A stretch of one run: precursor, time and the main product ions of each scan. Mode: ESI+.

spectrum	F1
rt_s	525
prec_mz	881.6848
#Peak m/z,height
453.184,999
446.899,928
564.313,928
226.949,910
716.795,910
427.087,856
601.254,838
410.148,821
415.188,821
155.104,785
815.403,767
130.042,750
234.196,750
361.131,750

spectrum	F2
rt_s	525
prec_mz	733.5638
#Peak m/z,height
731.470,999
730.482,807
495.292,768
226.952,717
574.441,705
329.195,679
499.333,666
713.358,640
423.141,602
614.427,602
725.730,602
487.197,576
729.601,576
306.212,564

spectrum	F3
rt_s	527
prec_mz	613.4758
#Peak m/z,height
610.277,999
611.426,904
551.266,847
610.466,818
533.243,780
611.268,599
593.390,552
333.222,533
426.796,523
226.951,495
496.291,485
561.236,485
242.085,476
423.145,476

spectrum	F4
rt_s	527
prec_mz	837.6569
#Peak m/z,height
833.640,999
701.479,856
833.551,843
424.913,830
264.971,792
739.324,779
226.954,740
711.276,740
695.428,727
834.562,727
309.098,714
835.482,714
631.579,701
360.908,688

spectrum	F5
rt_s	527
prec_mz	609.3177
#Peak m/z,height
550.263,999
607.353,694
531.251,590
559.227,519
513.234,474
606.393,460
606.877,435
549.254,422
607.437,396
593.269,383
204.154,363
551.255,344
567.471,337
478.236,324

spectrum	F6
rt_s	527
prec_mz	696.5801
#Peak m/z,height
309.276,999
693.426,357
599.168,329
694.442,246
310.286,201
137.097,167
207.058,162
132.988,159
694.168,154
383.404,151
399.096,148
356.736,137
549.288,134
569.245,134

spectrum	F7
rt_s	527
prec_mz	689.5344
#Peak m/z,height
668.186,999
594.143,658
686.448,375
595.159,358
203.029,335
669.199,335
457.213,300
245.079,295
613.421,295
77.900,289
476.435,289
522.146,289
642.217,289
669.407,289

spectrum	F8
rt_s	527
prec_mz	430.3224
#Peak m/z,height
226.949,999
427.339,925
428.339,863
124.083,740
428.788,715
388.204,654
158.994,604
428.244,567
428.439,567
307.676,530
249.098,506
427.310,506
382.104,493
305.147,481

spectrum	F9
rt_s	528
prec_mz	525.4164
#Peak m/z,height
425.719,999
355.166,912
378.155,912
176.104,878
184.918,878
286.190,861
523.364,861
300.045,826
375.247,809
257.107,792
511.230,792
200.142,775
287.056,758
322.871,758

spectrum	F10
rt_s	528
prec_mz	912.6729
#Peak m/z,height
909.653,999
699.395,485
909.558,478
908.638,413
869.097,384
201.168,376
245.720,362
809.696,347
575.228,340
317.225,333
879.457,333
244.095,326
600.707,326
667.092,326

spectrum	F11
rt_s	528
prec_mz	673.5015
#Peak m/z,height
671.418,999
671.715,698
515.321,689
670.448,681
47.070,521
671.517,513
159.056,495
297.095,486
109.098,459
201.041,459
117.070,451
458.311,451
583.216,451
669.436,451

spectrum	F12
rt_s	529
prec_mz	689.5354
#Peak m/z,height
668.190,999
594.151,606
669.192,486
595.159,272
549.125,187
579.163,177
593.168,164
567.152,152
269.120,140
657.847,133
321.189,128
535.169,128
569.154,128
181.119,125

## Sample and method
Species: Cyanobacteria
MS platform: maXis
Preparation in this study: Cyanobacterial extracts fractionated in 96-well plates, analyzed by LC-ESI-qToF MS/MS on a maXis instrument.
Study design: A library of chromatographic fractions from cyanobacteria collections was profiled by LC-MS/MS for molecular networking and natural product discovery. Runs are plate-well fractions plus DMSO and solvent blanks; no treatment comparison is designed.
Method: LC-ESI-qToF MS/MS, maXis
Data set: Cyanobacteria
